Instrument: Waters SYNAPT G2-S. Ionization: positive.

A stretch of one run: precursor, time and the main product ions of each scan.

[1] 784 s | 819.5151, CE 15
Top, above 50% of base peak at m/z 596.7123 671.6722 704.0262 739.6993 787.2620 819.5242.
High, 15-50% at m/z 179.1089 436.2840 494.3013 542.8329 666.4253 702.4342 716.9451 718.9244 732.2551 768.4760 768.7971 791.6528 793.8984 801.6531 802.2675 806.8546.

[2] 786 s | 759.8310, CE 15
Top, above 50% of base peak at m/z 184.0722 413.7471 667.4133 676.9695 682.3995 700.4427 736.0649 738.5862 749.8026 752.9182.
High, 15-50% at m/z 578.2098 612.6036 647.0563 657.2792 660.8889 673.4217 677.1467 712.2360 719.0485 740.7937 741.5833 744.2228.

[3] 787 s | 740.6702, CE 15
Top, above 50% of base peak at m/z 703.2357 725.7571 736.4446.
High, 15-50% at m/z 273.1662 409.4933 445.7767 454.0623 503.3181 519.3094 526.8278 577.3464 597.2570 611.3980 632.3914 657.1464 658.6532 673.4171 682.6285 707.4096 712.4456 726.0735 736.4656.

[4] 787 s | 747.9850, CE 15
Top, above 50% of base peak at m/z 478.4091 489.7939 504.3173 583.1674 611.7111 674.4399 678.4134 724.5447 725.5812 731.1592 732.6063 745.2036.
High, 15-50% at m/z 89.0601 129.0905 328.1507 505.2949 542.0059 589.3291 684.1771 739.8778 741.8614 745.9622.

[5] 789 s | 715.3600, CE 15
Top, above 50% of base peak at m/z 563.6612 659.9319 670.6140 681.0005 696.2185 696.7213 703.2348 706.7794 707.7646 713.7855 715.3569.
High, 15-50% at m/z 312.1270 329.1925 533.3108 563.6927 654.8067 656.7994 664.3207 678.7793 702.0353 708.9386 709.1606.

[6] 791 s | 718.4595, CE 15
Top, above 50% of base peak at m/z 106.9501 159.1410 522.9150 602.0521 656.7361 683.6769 699.4526 702.8531.
High, 15-50% at m/z 438.9581 462.5023 464.4738 494.3036 507.1435 528.6584 547.1307 599.8618 621.8883 628.9266 637.0880 702.2630 703.6640 718.4556.

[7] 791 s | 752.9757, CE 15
Top, above 50% of base peak at m/z 460.0383 488.1010 512.3096 567.1345 577.3480 595.6100 625.5687 730.8035 733.0392 738.4417 745.4621.
High, 15-50% at m/z 498.2343 511.3184 563.6705 569.3572 572.0076 575.3465 662.5566 668.4278 671.4258 690.8026 732.4430.

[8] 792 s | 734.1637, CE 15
Top, above 50% of base peak at m/z 363.2085 437.2686 538.4760 542.8324 587.3223 632.8993 714.7226 728.7892.
High, 15-50% at m/z 448.4631 498.8143 524.0049 530.5292 577.9703 584.1160 584.3695 597.3423 653.9214 654.7228 671.4242 694.4134 721.4285 727.4496.

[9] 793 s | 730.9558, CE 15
Top, above 50% of base peak at m/z 468.5331 553.7363 581.7760 635.8031 672.2690 713.5685 721.0402 723.6612 725.4558.
High, 15-50% at m/z 416.5067 459.1573 545.3353 547.3514 604.1210 636.6467 650.1517 681.7096 685.6292 704.0425 710.7668 715.9452 718.4554.

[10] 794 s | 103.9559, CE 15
Top, above 50% of base peak at m/z 54.8323 97.7915.

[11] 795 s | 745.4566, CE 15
Top, above 50% of base peak at m/z 582.0389 594.9398 706.0423 707.9205 720.0582 725.8243 728.5514 729.3506 735.9686 738.6706 740.4403 740.9046.
High, 15-50% at m/z 630.7772 682.2402 702.9943 707.2228 718.1613 730.4506 732.3307 733.3861 735.4673 740.6031.

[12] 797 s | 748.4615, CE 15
Top, above 50% of base peak at m/z 561.1990 729.4033 738.9341.
High, 15-50% at m/z 519.1638 680.0287 706.2155 709.3049 714.0099 720.0894 725.3317 728.0593 729.3289 729.4460 738.1738 738.3032 738.3245 741.6725 743.6931 744.0209 744.2310 744.3549 746.5124.

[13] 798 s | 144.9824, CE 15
Top, above 50% of base peak at m/z 103.9552.
High, 15-50% at m/z 105.9537 106.0447.
Mid, 4-15% at m/z 62.9296 64.9261 117.0583 121.9669 137.9095.

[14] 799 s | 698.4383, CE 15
Top, above 50% of base peak at m/z 680.5914 685.7840 688.2058 689.2766 692.7958 694.9243 698.4301.
High, 15-50% at m/z 571.0978 642.1814 645.5836 673.6279 678.8275 682.6879 684.7084 684.7496 689.8766 691.1587 691.3897 692.5552 693.1929 693.3829 694.8300.

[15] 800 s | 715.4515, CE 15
Top, above 50% of base peak at m/z 90.9780 106.9517 663.4647 676.0662 680.3740 686.4247 692.8809 701.2728 701.4344 701.6591 704.3413 705.0063 706.7696 707.5798 707.6542 709.2775 709.3213 709.7128 710.7537 711.9789 715.4467.
High, 15-50% at m/z 688.3468.

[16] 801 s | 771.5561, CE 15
Top, above 50% of base peak at m/z 717.3048 723.7375 733.0390 733.9594 742.6002 747.6979 752.4924 755.4654 756.4779 757.4648 758.1960 761.5923.
High, 15-50% at m/z 90.9761 656.0769 704.3602 731.5795 734.9344 747.9250 754.0312 762.9120 764.3864 769.3849.

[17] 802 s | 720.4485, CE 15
Top, above 50% of base peak at m/z 420.0120 506.4331 639.8270 687.9948 689.5093 696.8747 699.9277 700.3062 706.7089 712.6872 714.0394 714.3140 715.1729 716.8399 717.3254 717.5734 720.4485.
High, 15-50% at m/z 691.4287 692.7266 699.6978 708.3698 711.5532.

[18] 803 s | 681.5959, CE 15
Top, above 50% of base peak at m/z 122.9257 681.5874.
High, 15-50% at m/z 190.9099 242.9261 493.2959 563.3684 571.9258 585.5537 587.3477 604.6176 614.3897 655.3142 658.7231 663.6748 664.7431 665.2962 666.5649 672.5415 674.9132 675.6807 676.0005 676.6394.

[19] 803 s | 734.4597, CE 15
Top, above 50% of base peak at m/z 106.9511 122.9245 242.9255 673.5264 689.6528 713.0997 714.4434 719.9233 720.1622 722.3858 724.0421 728.2364 728.4622 729.1070 729.7181 729.9625 730.2592 734.4532.
High, 15-50% at m/z 699.2469 709.1484 714.5362 721.7397.

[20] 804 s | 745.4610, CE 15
Top, above 50% of base peak at m/z 704.2108 721.2568 727.0692 729.2099 731.4527 735.1257 736.0377 738.7483 738.7758.
High, 15-50% at m/z 456.2817 650.0114 713.4555 721.6543 725.6744 726.1073 732.8322 733.8114 738.4636 740.3475 741.9357 741.9495 743.8167.

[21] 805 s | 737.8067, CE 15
Top, above 50% of base peak at m/z 586.3683 720.0272 727.5288 730.0104 731.1942 731.4348 733.5471.
High, 15-50% at m/z 590.3616 674.4250 694.9462 696.2617 709.6427 715.4621 719.4063 720.3557 725.4514 728.4605 728.7254 728.7910 732.7731 735.6401 736.3008.

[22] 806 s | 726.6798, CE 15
Top, above 50% of base peak at m/z 89.0608 542.4907 615.7168 666.4812 688.3622 709.4434 712.4511 716.9323 718.9407 719.5463 719.5724 720.0459 721.2601 721.4462 723.8685 725.1080 725.1683 726.6890.

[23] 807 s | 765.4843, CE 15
Top, above 50% of base peak at m/z 89.0601 133.0853 731.3193 751.8602 753.2626 755.3350 757.4615 757.7493 758.4666 760.6199 762.6500 763.6295.

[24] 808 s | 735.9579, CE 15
Top, above 50% of base peak at m/z 133.0855 427.3752 430.3994 450.4404 472.2737 476.7982 501.4062 528.7018 580.5535 590.5215 641.0781 641.3594 658.1611 664.5797 666.4155 674.4103 679.6618 690.9950 705.0566 713.3963 714.5583 734.1912.

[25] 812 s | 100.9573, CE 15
Top, above 50% of base peak at m/z 64.6547.
High, 15-50% at m/z 57.6633.
Mid, 4-15% at m/z 88.3116 91.2384.

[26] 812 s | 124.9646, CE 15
Top, above 50% of base peak at m/z 71.5721 76.9061 97.2233.
High, 15-50% at m/z 74.3394 93.8842.

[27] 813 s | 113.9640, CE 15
Top, above 50% of base peak at m/z 100.2505.
High, 15-50% at m/z 105.9462.

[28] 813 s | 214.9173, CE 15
Top, above 50% of base peak at m/z 93.9270 118.9210 132.9277 133.9285 143.0610 147.0901 162.0476 174.0777.
High, 15-50% at m/z 106.9285 116.9286 136.9280 179.0924 198.0836.

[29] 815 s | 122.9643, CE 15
Top, above 50% of base peak at m/z 56.0276 62.9819 88.0330.
High, 15-50% at m/z 51.0042 55.0003 62.9776 71.0138 74.0427 78.9042 100.8686 106.9387 108.0598.
Mid, 4-15% at m/z 53.9302 59.0548 72.9329 80.0736 91.9273 97.1075 110.1378 115.0808.

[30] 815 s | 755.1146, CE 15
Top, above 50% of base peak at m/z 86.0966 184.0745 244.9928 296.0488 508.9271 577.4437 628.2945 672.5157 704.3326 751.3476.
High, 15-50% at m/z 158.9918 184.0797 269.1212 270.2084 479.1287 488.8762 551.5646 559.1928 607.5989 610.2634 704.0355 742.1232.

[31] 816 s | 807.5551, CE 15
Top, above 50% of base peak at m/z 184.0723.
High, 15-50% at m/z 289.7021 496.4950 544.6617 681.2016 755.7385 800.7888 802.9950.
Mid, 4-15% at m/z 186.0793 374.8695 445.9137 463.9475 627.5417 667.5534 698.2378 700.0339 710.3315 711.6264 734.4114 791.8231 802.3749 807.5554.

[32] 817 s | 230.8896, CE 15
Top, above 50% of base peak at m/z 92.8977 132.9038.
High, 15-50% at m/z 188.8611.
Mid, 4-15% at m/z 107.0589 116.9343 117.9576 125.0615 128.9100 134.8938 144.9921 148.0867 148.9098 149.0031 149.8701 152.9072 158.1024 164.9034 167.8945 168.9252 187.9425 189.1136 202.0814.

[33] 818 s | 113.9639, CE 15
Top, above 50% of base peak at m/z 51.9079 54.9858.
High, 15-50% at m/z 55.9330 73.8935 77.8818 80.0570 91.8899 96.0974 99.0136.

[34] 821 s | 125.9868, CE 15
Top, above 50% of base peak at m/z 84.9608.

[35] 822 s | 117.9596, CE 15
Top, above 50% of base peak at m/z 118.0859.

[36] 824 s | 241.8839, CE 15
Top, above 50% of base peak at m/z 155.8598 172.8662.
High, 15-50% at m/z 93.0455 100.0646 101.9507 113.9620 116.9490 140.8719 144.8651 145.9668 156.8895 157.8759 158.9032 161.9152 173.8567 179.0591 181.9041 183.9260 190.8739 203.8263 216.8260 230.8137.

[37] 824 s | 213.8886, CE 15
Top, above 50% of base peak at m/z 90.9054 99.9508 101.9398 131.9310 133.9267 152.9023.
High, 15-50% at m/z 70.9579 96.9369 97.0792 105.9418 156.8702 175.9206 188.0440.

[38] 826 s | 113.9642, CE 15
Top, above 50% of base peak at m/z 53.9750 58.9923 65.9622.
High, 15-50% at m/z 63.0507 87.1067 88.9985.

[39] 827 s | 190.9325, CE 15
Top, above 50% of base peak at m/z 150.9194 151.9443 157.0800.
High, 15-50% at m/z 72.9363 112.0057 120.0103 122.8998 130.8942 132.9060 134.9736 138.9399 151.9493 153.9049 175.9059.

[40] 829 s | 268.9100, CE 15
Top, above 50% of base peak at m/z 132.9059 167.8729 172.8611 197.9027.
High, 15-50% at m/z 84.9609 109.0716 128.8730 128.8985 132.9018 137.8795 143.8594 150.9151 155.8600 158.0963 172.0878 186.8686 187.8773 196.9004 203.8983 205.8702 207.1516 245.8327.

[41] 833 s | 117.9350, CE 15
Top, above 50% of base peak at m/z 59.1359 68.1905 75.8194.

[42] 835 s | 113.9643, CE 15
Top, above 50% of base peak at m/z 69.0268 72.9372 80.9541 102.8516.

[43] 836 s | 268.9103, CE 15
Top, above 50% of base peak at m/z 128.8712 155.8576 168.8684 189.9411 205.8837 219.8707 250.8992.
High, 15-50% at m/z 97.9682 126.8786 133.9163 156.8898 159.8848 169.8685 169.9263 184.9381 187.8859 188.7861 188.8641 192.8712 192.8862 198.8504 221.8936.

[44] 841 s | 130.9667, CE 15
Top, above 50% of base peak at m/z 116.9653.

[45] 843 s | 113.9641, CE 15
Top, above 50% of base peak at m/z 50.0071 103.9516 106.9048.
High, 15-50% at m/z 82.0333 92.0467 92.9895.

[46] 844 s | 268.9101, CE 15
Top, above 50% of base peak at m/z 104.9590 113.9639 130.9067 132.9046 155.8601 210.8803.
High, 15-50% at m/z 140.9115 144.8678 148.9257 151.1498 158.8893 167.9286 168.8701 182.0028 183.8695 185.9261 193.9140 206.8812 212.1056 229.8327 264.8025 266.7907.

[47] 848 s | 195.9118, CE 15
Top, above 50% of base peak at m/z 79.8743 85.9478 113.9640 114.0433 121.9551 124.8954 138.9654 139.9237 142.8870 185.0927.
High, 15-50% at m/z 90.9482 110.0716 111.8958 116.9316 138.9608 147.9942 168.0830.

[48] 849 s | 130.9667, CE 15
Top, above 50% of base peak at m/z 57.5115.

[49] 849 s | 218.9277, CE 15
Top, above 50% of base peak at m/z 118.9236 127.9889 133.9113 134.9179 135.1554 144.0761 151.9227 166.0787 167.9186 177.0430 188.9420 217.0917.
High, 15-50% at m/z 130.9812 136.9340 150.9127.

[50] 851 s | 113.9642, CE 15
Top, above 50% of base peak at m/z 73.0271 74.8973 86.0401.
High, 15-50% at m/z 61.0764 78.9748 86.9252 87.9388 106.9906 107.0358.

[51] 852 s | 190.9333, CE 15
Top, above 50% of base peak at m/z 107.0516 132.9072 139.9421 168.9263.
High, 15-50% at m/z 107.1172 128.9083 133.9054 134.9019 138.9426 149.9089 150.1271 150.9150 153.9090 183.8033.

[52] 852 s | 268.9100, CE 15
Top, above 50% of base peak at m/z 139.8658 182.9315 199.8751 201.8564 205.8514 210.8786 211.8821 216.8344 228.8949 244.7887 255.8413 257.7210.
High, 15-50% at m/z 72.9394 153.8629 155.8627 182.8488 196.1809 205.8762 208.8584 222.8837 226.9288 264.8015.

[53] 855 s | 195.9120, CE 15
Top, above 50% of base peak at m/z 79.8800 114.9695 116.8731 120.9531 138.0509 142.8489 161.9357 186.8721 189.9593.
High, 15-50% at m/z 70.9416 89.9370 94.9678 110.9935 113.9664 116.9223 125.8727 126.9013 139.1221 143.8585 156.9781 192.8873 193.8209.

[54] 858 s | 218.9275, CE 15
Top, above 50% of base peak at m/z 74.9544 96.9606 109.0123 115.0515 120.9539 130.9012 151.9225 161.9021 164.9090.
High, 15-50% at m/z 69.0998 105.0710 113.0611 136.9315 149.9303 160.0202 165.9202 179.9135 182.9120 191.9869 192.9483.

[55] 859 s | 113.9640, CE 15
Top, above 50% of base peak at m/z 68.9108 109.9504 110.8783 111.8703.
High, 15-50% at m/z 52.9946 61.9431 85.9091 87.0495 102.9682.

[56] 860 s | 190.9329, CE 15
Top, above 50% of base peak at m/z 72.9376 108.9562 132.9050 170.9176.
High, 15-50% at m/z 108.9249 109.0865 109.9680 133.0025 135.0430 152.9073 168.9297 178.0807 188.1810.

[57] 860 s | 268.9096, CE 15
Top, above 50% of base peak at m/z 132.9050 149.9087 150.9135 182.8463 198.9813 204.8344 210.8822.
High, 15-50% at m/z 141.8845 158.0963 172.8571 190.8728 192.8678 192.8837 201.8578 210.8717 210.8938 211.0261 214.8912 221.8277 232.1305 235.8044 251.9136.

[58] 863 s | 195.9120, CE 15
Top, above 50% of base peak at m/z 73.9734.
High, 15-50% at m/z 72.9385 113.9640 118.9210 118.9473 120.9531 132.9057 134.8931 138.9656 139.9549 158.0201 158.9291.
Mid, 4-15% at m/z 95.9647.

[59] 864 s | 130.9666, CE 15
Top, above 50% of base peak at m/z 98.9604.

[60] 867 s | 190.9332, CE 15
Top, above 50% of base peak at m/z 66.9827 81.0348 107.0491 132.9044 150.9144 150.9192 155.1594.
High, 15-50% at m/z 58.9993 84.0957 110.9511 114.9576 124.0028 140.8960 150.0560 152.0546 152.9025 153.9034 162.9863 164.2054 168.7884 176.1115 176.8985.
